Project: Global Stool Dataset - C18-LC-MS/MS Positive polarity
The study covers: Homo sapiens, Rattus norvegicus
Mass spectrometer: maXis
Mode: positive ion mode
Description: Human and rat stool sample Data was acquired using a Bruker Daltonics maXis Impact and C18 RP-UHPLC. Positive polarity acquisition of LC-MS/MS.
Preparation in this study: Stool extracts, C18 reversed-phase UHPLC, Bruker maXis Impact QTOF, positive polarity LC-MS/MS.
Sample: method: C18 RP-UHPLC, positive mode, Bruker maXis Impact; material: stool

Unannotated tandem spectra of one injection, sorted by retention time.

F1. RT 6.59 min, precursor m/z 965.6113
# Product m/z	Height
158.0821	0.033
213.1696	0.031
299.1393	0.057
319.2389	0.052
320.2432	0.038
337.2498	0.239
338.2561	0.064
339.2665	0.040
412.2833	1.000
413.2862	0.326
413.3476	0.033
414.2917	0.091
430.2946	0.660
431.2961	0.156
432.2957	0.042
445.3102	0.033
448.3032	0.360
449.3084	0.084
464.2803	0.277
465.2820	0.110
466.3134	0.318
467.3159	0.140
475.1685	0.096
476.1748	0.031
482.2932	0.054

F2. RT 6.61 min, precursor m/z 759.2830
# Product m/z	Height
136.9110	0.078
159.0945	0.109
245.1493	0.074
293.2254	0.081
297.1193	0.636
298.1278	0.268
299.1356	0.288
300.1388	0.130
311.2306	0.075
324.1509	0.074
340.0886	0.073
351.2192	0.096
353.2373	0.107
354.2224	0.073
434.1168	0.091
442.1988	0.074
454.2426	0.074
464.2784	0.170
475.1673	0.146
476.1709	0.075
488.2848	0.122
512.1636	0.079
523.2242	0.110
538.2648	0.126
547.3174	0.079
549.2180	0.084
571.7136	0.084
583.2511	1.000
584.2527	0.400
584.3337	0.120
585.2676	0.107
588.8889	0.073
639.1782	0.073
663.1178	0.076
741.2828	0.149
759.2897	0.534

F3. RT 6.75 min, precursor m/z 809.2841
# Product m/z	Height
132.0338	0.115
145.1916	0.126
185.1297	0.115
205.0934	0.171
217.2307	0.144
231.1276	0.121
255.1130	0.159
269.1260	0.141
283.1060	0.115
287.1524	0.146
289.1551	0.115
298.1424	0.151
299.1379	1.000
300.1398	0.160
301.1177	0.184
313.1165	0.122
317.1093	0.249
321.1232	0.146
327.1317	0.150
394.0618	0.157
409.1906	0.130
412.1696	0.124
430.1512	0.142
448.2383	0.121
455.2980	0.137
475.1558	0.162
505.1655	0.121
516.3420	0.126
529.2285	0.122
602.5701	0.142
603.1746	0.122
605.3203	0.122
633.2502	0.359
635.2368	0.135
733.4863	0.148
809.2851	0.622

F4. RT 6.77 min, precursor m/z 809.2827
# Product m/z	Height
111.0761	0.130
157.0817	0.128
161.0763	0.124
201.1588	0.161
215.0769	0.171
241.1458	0.167
245.1254	0.211
272.1410	0.134
297.1939	0.136
298.1335	0.192
299.1362	1.000
300.1068	0.128
300.1499	0.258
315.1175	0.132
338.1230	0.124
365.1414	0.136
383.1687	0.180
387.3042	0.126
407.6641	0.128
412.1553	0.130
434.1501	0.134
469.2384	0.145
475.1689	0.155
475.2008	0.194
495.1546	0.182
499.8008	0.134
516.2291	0.165
529.2291	0.192
531.1946	0.167
556.2495	0.182
587.1935	0.157
593.1849	0.128
611.8126	0.151
633.2590	0.172
635.2411	0.192
809.2883	0.514

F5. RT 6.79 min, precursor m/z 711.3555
# Product m/z	Height
110.0698	0.158
120.0791	0.417
136.0739	0.155
143.1173	0.152
156.0763	0.553
171.1093	0.132
187.1435	0.518
188.1465	0.163
199.1762	0.145
201.1219	0.207
215.1364	0.707
226.0792	0.136
235.1174	0.476
253.1296	1.000
254.1332	0.170
259.0918	0.249
271.1614	0.141
279.0960	0.174
287.1282	0.148
288.1419	0.186
315.1276	0.188
344.1804	0.285
345.1847	0.141
367.1749	0.272
372.1732	0.204
373.1729	0.137
376.1871	0.143
398.1732	0.141
455.2203	0.141
473.2219	0.315
474.2262	0.161
496.2087	0.275
567.2495	0.395
568.2532	0.218
666.3160	0.361
667.3098	0.186

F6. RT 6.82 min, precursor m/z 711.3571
# Product m/z	Height
120.0810	0.167
136.0742	0.202
156.0761	0.603
187.1429	0.726
188.1470	0.195
199.1806	0.151
201.1210	0.242
213.0880	0.119
213.1583	0.151
215.1380	0.358
216.0948	0.160
227.1734	0.113
229.1191	0.199
235.1143	0.312
236.1148	0.119
243.1310	0.110
253.1284	1.000
254.1313	0.166
259.0921	0.193
263.0969	0.168
284.1983	0.132
300.1557	0.131
315.1286	0.137
333.1175	0.117
344.1842	0.280
367.1698	0.139
372.1729	0.198
376.1938	0.130
426.1670	0.152
445.2225	0.205
473.2219	0.316
474.2226	0.166
496.2128	0.188
567.2494	0.305
568.2552	0.195
666.3157	0.463

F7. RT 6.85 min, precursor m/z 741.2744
# Product m/z	Height
93.0698	0.103
126.0907	0.116
129.1038	0.104
143.0749	0.151
152.0734	0.107
182.0781	0.103
207.0807	0.117
227.0601	0.104
227.1214	0.130
231.1760	0.112
253.1329	0.116
279.1097	0.184
287.1407	0.103
297.1263	0.205
297.2281	0.121
316.1346	0.109
422.0238	0.104
431.4391	0.106
455.1468	0.234
475.1689	0.106
489.1443	0.132
511.7183	0.104
523.2286	0.246
524.2233	0.137
562.3790	0.111
565.3118	0.119
594.7399	0.130
596.2896	0.147
603.2934	0.121
625.2635	0.127
660.2493	0.129
679.2630	0.127
723.2618	0.267
738.4146	0.287
739.4257	0.274
741.2707	1.000

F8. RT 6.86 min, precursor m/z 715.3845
# Product m/z	Height
105.0671	0.269
126.0550	0.159
129.1038	0.225
143.1170	0.250
157.1339	0.246
159.0970	0.207
163.0653	0.159
187.0821	0.161
187.1406	0.322
197.1233	0.230
199.0703	0.159
203.1410	0.175
215.1333	0.239
216.0986	1.000
227.1727	0.156
235.1199	0.212
240.1352	0.214
240.2946	0.172
281.1152	0.161
299.1403	0.232
329.1813	0.480
330.1779	0.166
334.7032	0.163
350.1100	0.175
393.1906	0.168
415.2887	0.163
426.2033	0.166
439.1652	0.241
513.8383	0.175
529.2356	0.191
539.1016	0.193
584.2629	0.168
636.3648	0.179
639.3890	0.172
710.3933	0.159
712.3973	0.230

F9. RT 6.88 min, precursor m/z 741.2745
# Product m/z	Height
81.8891	0.099
105.0656	0.097
110.0687	0.088
127.0926	0.104
133.0957	0.109
136.1233	0.092
137.0714	0.092
159.0319	0.091
163.1135	0.151
203.1012	0.122
227.1008	0.088
251.1970	0.091
254.1481	0.114
279.1161	0.126
297.1227	0.206
299.1329	0.122
355.2166	0.091
377.6559	0.088
380.2477	0.091
415.3050	0.131
463.2084	0.121
464.2214	0.089
464.3339	0.095
470.7166	0.092
475.1787	0.119
476.1835	0.092
523.2318	0.203
524.2348	0.089
524.6136	0.094
542.2420	0.099
550.6382	0.089
602.2482	0.114
623.8334	0.105
738.4233	0.126
739.4190	0.094
741.2755	1.000

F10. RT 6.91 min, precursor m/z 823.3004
# Product m/z	Height
102.0738	0.104
125.0616	0.107
173.1253	0.102
175.0687	0.106
205.0963	0.147
228.1439	0.102
229.1002	0.107
242.1965	0.106
249.1220	0.148
267.1070	0.114
286.1273	0.138
287.1357	0.130
299.1394	1.000
300.1416	0.196
301.1453	0.106
302.1267	0.133
315.1259	0.131
321.1418	0.123
329.1471	0.162
331.1236	0.109
347.1610	0.137
353.1423	0.114
441.1714	0.113
443.1816	0.295
475.1718	0.173
477.2033	0.169
515.2242	0.107
588.2200	0.131
596.2967	0.161
617.1939	0.182
617.2822	0.120
629.2715	0.104
647.2711	0.688
648.2816	0.345
650.3221	0.128
823.3022	0.423

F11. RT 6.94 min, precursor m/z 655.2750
# Product m/z	Height
105.0880	0.039
109.0992	0.041
113.1027	0.046
126.0237	0.039
165.0881	0.160
167.0773	0.041
171.1251	0.046
175.1506	0.063
185.1108	0.040
193.1168	0.044
199.0931	0.040
201.0385	0.049
201.1660	0.042
205.1214	0.092
207.0625	0.047
231.1398	0.041
240.0883	0.040
242.0944	0.040
263.1015	0.049
299.1342	0.050
305.2190	0.039
319.9169	0.047
353.2374	0.039
355.2578	0.060
373.3573	0.043
383.3128	0.039
414.3044	0.079
425.3098	0.088
427.3679	0.044
432.1661	0.043
448.3310	0.043
459.2682	0.041
477.3510	0.040
500.3744	0.039
596.2852	0.072
655.2772	1.000

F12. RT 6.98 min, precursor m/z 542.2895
# Product m/z	Height
162.1120	1.000
163.1163	0.104
339.1757	0.059
381.1838	0.060
483.2162	0.120
484.2204	0.046

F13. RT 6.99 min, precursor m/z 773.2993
# Product m/z	Height
145.0718	0.032
213.1327	0.033
285.1375	0.057
297.1215	0.163
298.1262	0.041
299.1365	0.072
311.1388	0.276
312.1404	0.057
313.1522	0.079
339.1472	0.035
340.1289	0.043
369.2016	0.033
373.1498	0.057
416.3588	0.033
454.0924	0.033
474.1759	0.037
488.2918	0.036
504.2546	0.032
510.1682	0.032
527.1616	0.032
537.2595	0.041
549.2350	0.033
581.2429	0.040
582.1216	0.035
592.6766	0.032
596.2939	0.037
597.2689	1.000
597.3578	0.049
598.2715	0.411
598.3550	0.050
599.2738	0.131
623.2078	0.037
639.2927	0.039
755.2932	0.078
756.2811	0.053
773.2987	0.207

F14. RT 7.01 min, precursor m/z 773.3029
# Product m/z	Height
173.1306	0.037
187.0741	0.038
188.0705	0.039
204.7790	0.046
211.1395	0.038
239.1223	0.040
261.1258	0.056
277.2187	0.046
279.1140	0.097
297.1258	0.203
298.1261	0.089
298.1544	0.041
299.1469	0.050
311.1383	0.395
313.1503	0.075
343.8787	0.047
353.1566	0.055
365.1607	0.044
429.1593	0.040
434.2350	0.037
456.6949	0.053
473.1584	0.087
480.6664	0.044
538.2778	0.074
541.2569	0.038
553.2818	0.044
584.2438	0.046
596.5597	0.050
597.2702	1.000
597.3560	0.090
598.2719	0.583
599.2753	0.154
600.2863	0.050
639.2839	0.060
756.2851	0.054
773.2991	0.420

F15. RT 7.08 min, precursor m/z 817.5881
# Product m/z	Height
213.1634	0.034
245.1539	0.063
319.2411	0.045
337.2525	0.102
338.2555	0.032
355.2668	1.000
355.8820	0.034
356.2676	0.660
357.2695	0.070
373.2761	0.884
374.2774	0.352
375.2802	0.044
391.2840	0.040

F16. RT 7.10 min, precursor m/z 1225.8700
# Product m/z	Height
355.2639	0.619
356.2664	0.141
373.2748	1.000
374.2769	0.232
375.2788	0.033
391.2835	0.069
799.5707	0.051
817.5828	0.203
818.5853	0.083

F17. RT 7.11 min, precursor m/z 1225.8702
# Product m/z	Height
355.2639	0.580
356.2666	0.143
373.2747	1.000
374.2768	0.230
391.2835	0.058
799.5712	0.051
817.5828	0.162
818.5853	0.080

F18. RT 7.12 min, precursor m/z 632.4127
# Product m/z	Height
131.0847	0.033
147.1145	0.036
159.1154	0.035
213.1589	0.032
245.1517	0.067
261.1870	0.034
337.2501	0.073
355.2623	1.000
356.2661	0.274
357.2708	0.066
373.2744	0.166
374.2727	0.043
429.2319	0.069
430.2266	0.032
431.2762	0.033
447.2394	0.282
448.2444	0.089
465.2518	0.409
466.2523	0.093
483.2598	0.065

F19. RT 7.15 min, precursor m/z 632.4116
# Product m/z	Height
147.1158	0.049
159.1163	0.039
199.1492	0.039
204.0839	0.036
213.1638	0.071
227.1397	0.044
227.1784	0.040
245.1512	0.047
319.2455	0.034
337.2495	0.056
338.2543	0.044
355.2625	1.000
356.2663	0.223
357.2705	0.069
373.2717	0.129
374.2773	0.042
410.2563	0.043
411.2226	0.042
429.2302	0.060
430.2382	0.046
431.2768	0.060
447.2398	0.321
448.2481	0.120
465.2506	0.510
466.2549	0.139
467.2584	0.045
468.2487	0.038
469.2450	0.032
483.2635	0.091

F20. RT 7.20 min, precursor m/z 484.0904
# Product m/z	Height
128.0610	0.039
129.0691	0.246
141.0171	0.084
142.0198	0.032
145.0998	0.035
146.0459	0.035
158.9759	1.000
159.0277	0.033
159.1157	0.050
159.9790	0.080
160.9723	0.729
161.1322	0.036
161.9722	0.034
162.9693	0.045
189.1672	0.060
192.0514	0.034
198.9903	0.039
206.1093	0.043
227.1324	0.030
238.0489	0.054
239.1761	0.036
240.0714	0.035
253.0604	0.042
275.0393	0.517
276.0392	0.042
277.0352	0.267
278.0386	0.039
279.0431	0.037
355.2631	0.068
464.2807	0.038

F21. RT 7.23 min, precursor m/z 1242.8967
# Product m/z	Height
313.7398	0.031
337.2560	0.034
339.2575	0.040
345.2159	0.088
355.2626	0.349
356.2626	0.189
373.2723	1.000
374.2759	0.240
375.2777	0.063
391.2812	0.090
392.2831	0.052
409.2947	0.046
414.2996	0.065
422.2760	0.033
426.3207	0.766
427.3245	0.234
427.3990	0.035
428.3229	0.089
431.2769	0.226
432.2933	0.033
434.2981	0.031
449.2904	0.039
781.5717	0.042
799.5714	0.106
800.5855	0.051
817.5828	0.393
818.5792	0.187
818.6893	0.034
819.5914	0.070
834.6053	0.034
835.6121	0.031
839.5554	0.077
889.0239	0.033

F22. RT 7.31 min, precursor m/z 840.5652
# Product m/z	Height
136.0775	0.039
169.0643	0.048
185.1002	0.052
225.7443	0.041
239.1469	0.036
261.1599	0.043
284.1344	0.044
299.1348	0.047
303.1334	0.060
311.2041	0.040
339.2735	0.072
355.6740	0.039
356.2665	0.069
369.2440	0.048
373.2696	0.048
374.2711	0.081
387.2615	0.051
387.3203	0.038
391.1438	0.038
414.2961	0.153
415.3021	0.072
426.2530	0.058
427.3248	0.047
431.2760	1.000
431.5176	0.038
432.2797	0.309
433.2431	0.048
433.2788	0.075
433.3062	0.059
449.2833	0.041
473.2649	0.036
488.2607	0.047
491.3057	0.036
525.9717	0.040
605.8026	0.040
625.3142	0.044

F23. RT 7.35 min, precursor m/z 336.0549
# Product m/z	Height
95.0808	0.032
105.0678	0.037
105.9805	0.037
119.0929	0.037
122.9953	0.040
127.0569	0.051
128.0600	0.095
129.0694	0.170
135.0407	0.032
145.9088	0.033
155.0630	0.033
158.9762	1.000
159.9790	0.069
160.9728	0.619
161.9771	0.056
171.9323	0.033
183.0964	0.032
196.9944	0.037
197.0492	0.034
198.9854	0.051
230.1349	0.031
232.9751	0.042
240.0725	0.035
275.0406	0.100
276.0466	0.055
277.0392	0.107
278.0327	0.046

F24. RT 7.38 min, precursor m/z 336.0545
# Product m/z	Height
97.9690	0.032
110.9716	0.039
111.0805	0.033
123.0052	0.031
129.0699	0.150
132.9583	0.036
158.9750	1.000
159.9788	0.079
160.9723	0.469
166.8746	0.037
182.8275	0.032
183.1367	0.036
185.1110	0.032
188.8620	0.030
203.0834	0.040
204.0856	0.033
211.1627	0.031
222.0356	0.031
239.1194	0.042
254.1389	0.034
258.1376	0.031
275.0371	0.115
277.0288	0.051
278.0406	0.064
283.1213	0.033

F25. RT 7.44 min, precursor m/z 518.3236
# Product m/z	Height
91.0503	0.070
95.0847	0.124
98.0793	0.069
107.0823	0.081
130.0635	0.073
133.1005	0.070
155.0368	0.073
162.1160	0.070
162.9794	0.079
166.0515	0.076
217.1403	0.069
235.1712	0.082
250.1494	0.070
279.0349	0.129
283.2675	0.070
284.1585	0.070
291.0550	0.080
291.2110	0.076
322.1933	0.070
325.1902	0.070
332.2247	0.081
336.0945	0.074
338.6794	0.073
340.2597	0.104
342.2518	0.069
403.7732	0.084
412.2530	0.077
423.1810	0.072
425.2936	0.069
436.3242	0.129
468.7314	0.075
472.3285	0.080
502.3495	0.092
503.2473	0.075
503.3275	0.081
518.3238	1.000

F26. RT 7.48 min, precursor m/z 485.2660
# Product m/z	Height
103.0387	0.049
162.1119	1.000
163.1130	0.102
324.1628	0.063
342.1721	0.032
426.1917	0.102

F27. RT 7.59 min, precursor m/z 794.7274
# Product m/z	Height
102.0532	0.060
103.0553	0.057
120.0812	0.215
121.0844	0.074
136.0751	0.203
157.0962	0.123
165.0883	0.077
167.0803	0.060
185.0920	0.132
185.1647	0.245
193.0972	0.083
198.0806	0.061
203.1017	1.000
204.1037	0.162
213.1608	0.134
219.1480	0.077
228.1365	0.083
249.1299	0.065
251.1030	0.093
258.1109	0.156
272.1224	0.148
290.1345	0.206
306.1389	0.057
357.1766	0.190
363.1633	0.071
382.1751	0.064
419.2091	0.058
428.2154	0.068
467.1915	0.063
470.2539	0.063
476.2090	0.063
523.2766	0.056
527.2803	0.079
563.3008	0.063
571.3292	0.061
640.3592	0.075

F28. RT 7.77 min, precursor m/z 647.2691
# Product m/z	Height
157.0878	0.054
162.0806	0.084
188.0738	0.076
189.1004	0.084
190.0851	0.087
205.1000	0.077
206.1353	0.054
215.0713	0.069
233.0952	0.067
235.1219	0.055
238.1134	0.084
239.1201	0.084
255.1134	0.151
265.0936	0.066
271.1061	0.114
285.1228	0.112
286.1300	0.094
287.1456	0.059
295.2238	0.084
299.1393	1.000
300.1406	0.176
301.1199	0.062
301.1449	0.105
313.1554	0.067
315.0933	0.063
326.1213	0.064
327.1341	0.081
329.1583	0.064
413.1800	0.064
429.2308	0.064
439.2782	0.061
441.1697	0.099
443.1806	0.090
473.3564	0.065
636.8391	0.054
647.2719	0.330

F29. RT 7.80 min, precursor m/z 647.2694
# Product m/z	Height
115.0382	0.085
148.0772	0.068
173.0234	0.068
187.0823	0.068
188.0869	0.084
190.0856	0.165
225.1002	0.078
226.1073	0.090
227.1163	0.122
238.1213	0.090
247.1082	0.107
255.1138	0.141
268.1146	0.077
283.1047	0.141
285.1180	0.112
286.1256	0.103
299.1382	1.000
300.1409	0.301
301.1213	0.150
302.1241	0.074
311.1398	0.074
317.1091	0.069
329.1487	0.086
331.1213	0.118
343.1051	0.077
347.1501	0.089
441.1703	0.069
442.1575	0.088
443.1907	0.202
444.1773	0.112
447.2461	0.076
454.2981	0.088
470.2896	0.224
471.2871	0.224
515.2291	0.078
647.2695	0.263

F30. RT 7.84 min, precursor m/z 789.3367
# Product m/z	Height
118.9779	0.052
154.0681	0.088
164.1537	0.059
171.1305	0.052
193.1557	0.067
218.1431	0.053
259.1798	0.052
266.9785	0.052
275.0182	0.052
283.9335	0.100
287.1405	0.075
299.1400	0.320
300.1404	0.101
311.0382	0.062
327.1689	1.000
328.1685	0.183
329.2495	0.057
335.1839	0.051
358.2015	0.056
367.3139	0.061
435.1262	0.068
473.2737	0.055
475.1689	0.143
476.1828	0.053
477.1693	0.078
494.6512	0.053
534.3152	0.062
554.4937	0.059
567.6769	0.053
570.5268	0.053
596.2105	0.069
612.2977	0.074
613.2204	0.083
639.2190	0.064
676.1372	0.052
722.7280	0.058

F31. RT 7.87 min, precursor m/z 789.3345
# Product m/z	Height
165.1102	0.070
184.0795	0.067
209.1343	0.069
213.1693	0.063
241.1330	0.080
254.1486	0.073
287.1337	0.083
299.1414	0.117
319.1749	0.063
327.1706	1.000
328.1816	0.149
336.1201	0.063
348.1126	0.065
369.1833	0.063
379.2653	0.074
398.1374	0.076
405.6528	0.062
415.3261	0.064
462.6833	0.077
475.0920	0.064
475.1763	0.128
476.1744	0.104
480.0963	0.061
518.7852	0.060
550.3082	0.064
587.9258	0.061
598.2609	0.067
620.1364	0.068
624.2516	0.074
637.8383	0.062
658.3521	0.063
665.3887	0.069
702.2676	0.081
736.4086	0.065
776.3561	0.062
787.5004	0.067

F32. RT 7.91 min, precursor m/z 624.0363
# Product m/z	Height
415.9752	0.051
455.9859	0.042
477.9871	0.051
540.0081	0.151
558.0155	0.081
622.0289	1.000

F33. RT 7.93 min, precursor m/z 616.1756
# Product m/z	Height
109.0631	0.072
110.0709	0.075
161.1410	0.109
165.0948	0.079
184.1199	0.076
191.1773	0.079
199.1437	0.097
207.1697	0.077
256.1137	0.078
260.1279	0.075
284.1345	0.075
285.1237	0.190
285.2077	0.078
288.1964	0.074
299.1378	0.268
300.1796	0.079
312.0592	0.076
313.1534	0.328
315.1478	0.075
325.0825	0.075
365.1964	0.076
365.3225	0.074
370.3106	0.083
435.8688	0.077
439.2783	0.079
446.1876	0.074
478.0902	0.091
498.1503	0.097
499.1545	0.110
557.1664	0.300
558.1629	0.212
564.2628	0.080
600.2750	0.078
613.1368	0.074
614.1724	0.140
616.1730	1.000

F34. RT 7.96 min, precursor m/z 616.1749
# Product m/z	Height
137.1369	0.057
139.1109	0.051
151.1411	0.051
173.1296	0.054
173.9267	0.052
178.1171	0.054
215.1815	0.057
219.1218	0.050
227.0634	0.065
254.1008	0.061
281.2836	0.057
285.1665	0.080
299.1315	0.082
305.0655	0.052
313.1546	0.169
314.1646	0.061
337.0826	0.060
342.0457	0.064
347.0895	0.057
355.2020	0.053
365.3184	0.077
389.2357	0.083
389.7143	0.056
391.1597	0.051
396.9957	0.057
412.2367	0.057
437.3018	0.087
449.7679	0.053
462.4820	0.055
469.6741	0.061
555.1655	0.073
557.1638	0.376
557.2963	0.053
558.1640	0.127
614.1786	0.067
616.1729	1.000

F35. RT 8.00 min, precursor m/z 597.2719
# Product m/z	Height
119.0848	0.150
135.1193	0.123
215.1810	0.108
271.1188	0.113
273.1853	0.108
279.1331	0.156
281.1271	0.133
284.1212	0.135
297.1230	0.860
299.1393	0.133
305.0934	0.118
307.1070	0.108
311.1385	0.892
312.1429	0.175
313.1615	0.213
336.1637	0.113
339.3126	0.116
343.1714	0.112
356.9914	0.110
358.1490	0.145
371.1949	0.138
388.8634	0.125
410.8416	0.110
427.1736	0.110
437.1927	0.256
438.1894	0.208
458.2344	0.110
465.2657	0.138
487.5814	0.110
510.2161	0.118
511.2203	0.112
523.2255	0.155
558.0053	0.116
559.3537	0.115
579.2512	0.130
597.2667	1.000

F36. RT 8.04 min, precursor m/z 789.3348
# Product m/z	Height
155.0927	0.032
241.1247	0.031
299.1378	0.143
300.1455	0.037
327.1703	1.000
328.1720	0.139
437.1934	0.051
475.1685	0.134
477.1763	0.047
613.2945	0.033

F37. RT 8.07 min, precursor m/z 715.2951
# Product m/z	Height
139.1368	0.055
148.0198	0.045
164.0799	0.053
211.0935	0.048
225.1070	0.048
237.1166	0.050
241.1368	0.168
253.1328	0.922
254.1377	0.236
285.1434	0.054
287.1817	0.046
290.9872	0.047
296.1160	0.046
299.1385	1.000
300.1425	0.169
301.1439	0.080
324.0370	0.050
331.1243	0.052
334.2022	0.048
360.0739	0.050
376.2287	0.046
427.2019	0.047
429.2298	0.047
431.1747	0.085
437.1955	0.115
439.1952	0.050
459.6993	0.048
475.1632	0.141
476.1765	0.053
503.1403	0.048
521.2546	0.083
539.2568	0.164
540.2683	0.066
540.3539	0.046
581.2694	0.048
599.2482	0.055

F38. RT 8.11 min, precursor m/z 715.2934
# Product m/z	Height
129.1041	0.073
132.1003	0.076
162.1429	0.066
236.8625	0.064
241.1277	0.122
243.2033	0.065
253.1328	0.668
254.1352	0.246
274.0763	0.061
284.2753	0.066
299.0752	0.080
299.1395	1.000
300.1434	0.164
334.1077	0.065
345.2095	0.067
366.2177	0.061
373.1889	0.068
375.0805	0.067
401.7826	0.065
410.1368	0.096
419.1812	0.074
420.1768	0.072
429.2462	0.069
431.1913	0.061
454.1544	0.076
490.1260	0.061
497.1435	0.064
501.6566	0.073
529.0948	0.067
529.5979	0.061
533.3096	0.064
539.2678	0.133
546.7512	0.065
592.2858	0.072
712.4061	0.061
715.2851	0.061

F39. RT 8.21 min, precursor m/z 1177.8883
# Product m/z	Height
339.2684	0.036
357.2809	1.000
358.2831	0.260
359.2854	0.032
375.2903	0.111

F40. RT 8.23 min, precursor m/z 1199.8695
# Product m/z	Height
357.2788	0.086
358.2828	0.042
415.2824	1.000
416.2845	0.254
417.2881	0.049
433.2920	0.187
434.2968	0.046
807.5773	0.042
